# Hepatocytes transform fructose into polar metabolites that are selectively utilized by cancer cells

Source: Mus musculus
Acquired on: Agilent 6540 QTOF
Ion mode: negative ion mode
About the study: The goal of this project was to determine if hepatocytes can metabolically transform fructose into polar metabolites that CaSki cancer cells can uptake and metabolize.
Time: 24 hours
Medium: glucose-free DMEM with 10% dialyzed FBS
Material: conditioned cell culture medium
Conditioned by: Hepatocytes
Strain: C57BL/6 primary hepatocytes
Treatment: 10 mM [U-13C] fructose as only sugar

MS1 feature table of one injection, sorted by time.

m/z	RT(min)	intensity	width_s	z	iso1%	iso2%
237.938	3.52	9.5e2	6	-	-	-
812.811	3.52	9.4e2	10	-	-	-
456.837	3.52	9.2e2	11	-	-	-
180.991	3.52	8.8e2	9	-	-	-
356.911	3.54	1.9e3	18	-	-	-
124.988	3.54	1.6e3	8	-	-	-
759.832	3.54	1.3e3	14	-	-	-
1011.790	3.54	1.3e3	15	-	-	-
165.183	3.54	1.1e3	7	-	-	-
176.058	3.54	1.1e3	8	-	-	-
589.933	3.54	1.0e3	6	-	-	-
872.849	3.54	8.5e2	5	-	-	-
158.991	3.54	8.0e2	6	-	-	-
905.828	3.55	2.7e3	11	1	34	-
1117.755	3.55	2.5e3	11	-	-	-
733.894	3.55	2.5e3	11	-	-	-
945.821	3.55	2.1e3	6	-	-	-
348.884	3.55	2.1e3	63	-	-	-
812.298	3.55	1.8e3	16	-	-	-
96.980	3.55	1.8e3	52	-	-	-
673.348	3.55	1.5e3	13	-	-	-
865.276	3.55	1.5e3	14	-	-	-
150.098	3.55	1.4e3	7	-	-	-
1263.719	3.55	1.4e3	12	-	-	-
885.274	3.55	1.3e3	11	-	-	-
288.053	3.55	1.3e3	9	-	-	-
709.024	3.55	1.2e3	8	-	-	-
839.854	3.55	1.1e3	11	-	-	-
669.035	3.55	1.1e3	7	-	-	-
135.948	3.55	1.1e3	8	-	-	-
774.990	3.55	1.1e3	7	-	-	-
852.849	3.55	1.1e3	10	-	-	-
191.010	3.55	1.0e3	6	-	-	-
325.184	3.55	8.9e2	16	-	-	-
1201.741	3.55	7.9e2	11	-	-	-
1092.884	3.55	7.8e2	5	-	-	-
906.335	3.55	7.5e2	7	2	120	-
1077.214	3.55	7.1e2	7	-	-	-
759.317	3.57	2.4e3	14	2	46	-
799.864	3.57	2.1e3	11	1	29	-
